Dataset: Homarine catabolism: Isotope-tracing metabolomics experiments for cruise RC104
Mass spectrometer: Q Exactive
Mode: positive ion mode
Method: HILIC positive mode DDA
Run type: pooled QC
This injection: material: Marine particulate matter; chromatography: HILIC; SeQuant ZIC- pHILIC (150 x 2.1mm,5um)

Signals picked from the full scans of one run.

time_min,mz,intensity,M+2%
14.66,364.0140,4.1e4,-
14.66,261.0042,3.9e4,-
14.66,584.9112,3.8e4,-
14.66,826.8845,3.8e4,-
14.66,91.0295,3.6e4,-
14.66,482.9645,3.2e4,-
14.66,609.8620,3.1e4,-
14.66,247.0244,3.1e4,-
14.66,700.8547,3.1e4,-
14.66,365.0193,2.8e4,-
14.66,585.8620,2.3e4,52
14.66,247.0201,2.2e4,-
14.66,179.0096,2.1e4,-
14.66,577.9721,2.0e4,-
14.66,354.9246,1.6e4,-
14.66,409.9685,1.6e4,-
14.66,222.9868,1.5e4,-
14.66,711.9880,1.5e4,-
14.66,611.8588,1.5e4,-
14.66,111.5410,1.3e4,-
14.66,817.9485,1.2e4,-
14.66,252.0130,1.1e4,-
14.66,336.3258,1.0e4,-
14.66,142.0037,1.0e4,-
14.66,164.1280,9.4e3,-
14.66,89.0602,8.5e3,-
14.66,165.1467,8.4e3,-
14.68,470.8808,4.8e4,-
14.68,368.9049,4.6e4,-
14.68,345.9885,4.2e4,-
14.68,94.5441,4.2e4,-
14.68,699.9051,3.8e4,-
14.68,395.9512,3.6e4,-
14.68,310.9522,2.6e4,-
14.68,91.5428,2.5e4,-
14.68,90.5263,2.5e4,-
14.68,436.8785,2.3e4,-
14.68,115.0601,2.3e4,-
14.68,336.0012,2.1e4,-
14.68,231.9944,1.8e4,-
14.68,683.8293,1.8e4,-
14.68,276.0528,1.7e4,-
14.68,815.8489,1.6e4,-
14.68,254.9725,1.4e4,-
14.68,278.0115,1.3e4,-
14.68,74.0329,1.3e4,-
14.68,203.9940,1.2e4,-
14.68,423.8983,1.2e4,-
14.68,355.3679,1.1e4,-
14.68,817.8472,9.9e3,-
14.68,296.9347,9.8e3,-
14.68,716.8332,8.0e3,-
14.70,294.9376,4.0e4,-
14.70,598.8921,4.0e4,-
14.70,179.9810,3.9e4,-
14.70,261.9968,3.4e4,-
14.70,597.9584,3.4e4,-
14.70,115.0589,3.3e4,-
14.70,322.9461,3.2e4,-
14.70,222.0110,3.1e4,-
14.70,880.4874,2.8e4,-
14.70,280.9575,2.4e4,-
14.70,279.9608,2.1e4,-
14.70,232.9992,2.0e4,-
14.70,713.8865,2.0e4,-
14.70,585.8747,1.8e4,-
14.70,702.8522,1.7e4,-
14.70,700.8699,1.7e4,-
14.70,74.5311,1.6e4,-
14.70,472.8774,1.5e4,-
14.70,197.9916,1.4e4,-
14.70,374.9314,1.4e4,-
14.70,320.9872,1.4e4,-
14.70,699.8068,1.3e4,-
14.70,178.9970,1.3e4,-
14.70,535.8949,1.3e4,-
14.70,364.9610,1.1e4,-
14.70,470.8692,1.0e4,-
14.70,584.8131,9.8e3,-
14.70,219.0472,9.3e3,-
14.70,827.9457,8.4e3,-
14.70,383.9501,7.7e3,-
14.72,146.9802,5.4e4,-
14.72,220.0235,4.4e4,-
14.72,568.8356,1.8e4,-
14.72,270.9748,1.7e4,-
14.72,450.8954,1.5e4,-
14.72,251.9154,1.2e4,-
14.72,234.1851,1.2e4,-
14.72,462.9782,1.0e4,-
14.72,396.9010,9.7e3,-
14.72,77.0392,9.7e3,-
14.72,143.1542,9.5e3,-
14.72,701.8561,9.0e3,-
14.72,170.0269,8.0e3,-
14.74,246.0276,5.3e4,-
14.74,296.9719,4.2e4,-
14.74,461.9274,3.2e4,-
14.74,477.9052,3.1e4,-
14.74,295.9754,2.8e4,-
14.74,510.8459,2.6e4,-
14.74,235.9503,2.2e4,-
14.74,625.8396,1.9e4,-
14.74,263.9939,1.6e4,-
14.74,235.9379,1.6e4,-
14.74,266.0107,1.5e4,-
14.74,404.9865,1.3e4,-
14.74,104.0494,1.3e4,-
14.74,265.0139,1.3e4,-
14.74,498.8617,1.3e4,-
14.74,337.9806,1.3e4,-
14.74,610.8629,1.2e4,-
14.74,293.9451,1.0e4,-
14.74,381.9706,9.8e3,-
14.74,347.9836,9.7e3,-
14.74,269.9259,8.3e3,-
14.76,422.8978,5.1e4,-
14.76,277.1989,4.1e4,-
14.76,421.9015,4.1e4,-
14.76,177.9480,3.6e4,-
14.76,83.0380,2.8e4,-
14.76,206.9904,2.2e4,-
14.76,215.0865,1.8e4,-
14.76,239.0180,1.8e4,-
14.76,321.9840,1.5e4,-
14.76,81.5211,1.4e4,-
14.76,99.0557,9.3e3,-
14.78,215.0890,2.8e4,-
14.78,256.2632,2.6e4,-
14.78,340.9441,2.1e4,-
14.78,379.9375,1.9e4,-
14.78,205.9980,1.7e4,-
14.78,551.8725,1.6e4,-
14.78,228.2321,1.6e4,-
14.78,295.9876,1.3e4,-
14.78,678.8866,1.1e4,-
14.78,162.9713,1.1e4,-
14.78,101.0281,9.0e3,-
14.80,363.9600,4.3e4,-
14.80,396.9135,3.9e4,-
14.80,205.9937,2.3e4,-
14.80,114.1109,1.3e4,-
14.80,163.9679,1.3e4,-
14.80,299.9303,9.8e3,-
14.80,73.0767,9.2e3,-
14.82,219.9779,2.5e4,-
14.82,274.2738,1.2e4,-
14.82,153.9570,1.2e4,-
14.82,322.9336,1.1e4,-
14.85,141.0063,3.4e4,-
14.85,195.9586,1.8e4,-
14.85,116.0708,1.0e4,-
14.87,95.5459,3.8e4,-
14.87,220.9703,2.4e4,-
14.87,130.0499,1.0e4,-
14.89,80.0501,1.3e4,-
14.92,83.0161,3.7e4,-
14.92,400.9115,2.3e4,-
14.92,260.9875,2.0e4,-
14.92,186.1851,9.2e3,-
14.92,329.9905,9.1e3,-
14.92,163.9680,8.8e3,-
14.94,266.9766,2.2e4,-
14.94,220.1331,1.8e4,-
14.94,143.0035,1.1e4,-
14.94,163.5245,8.4e3,-
14.96,242.9769,4.6e4,-
14.96,364.9446,1.9e4,-
14.96,115.0600,1.8e4,-
14.96,104.0373,8.8e3,-
14.96,153.0505,8.1e3,-
14.96,262.9849,8.0e3,-
14.98,258.9544,2.8e4,-
14.98,123.0150,9.4e3,-
14.98,209.0702,8.6e3,-
15.00,132.1019,5.4e4,-
15.00,252.1439,4.6e4,-
15.00,182.0332,3.8e4,-
15.00,281.9196,2.0e4,-
15.00,286.9666,1.2e4,-
15.00,123.0656,1.1e4,-
15.00,705.7984,9.8e3,-
15.00,95.0859,8.8e3,-
15.00,86.0969,8.6e3,-
15.02,215.0808,5.2e4,-
15.02,243.9777,1.3e4,-
15.02,516.8502,9.4e3,-
15.02,343.9707,8.4e3,-
15.02,183.1604,8.0e3,-
15.02,99.9709,7.7e3,-
15.05,299.9809,3.8e4,-
15.05,248.0171,9.3e3,-
15.05,270.1479,8.5e3,-
15.07,159.0171,9.4e3,-
15.09,183.0350,9.8e3,-
15.09,113.0712,9.6e3,-
15.09,115.0949,8.0e3,-
15.09,123.0552,7.8e3,-
15.12,442.8828,1.5e4,-
15.12,344.9156,1.1e4,-
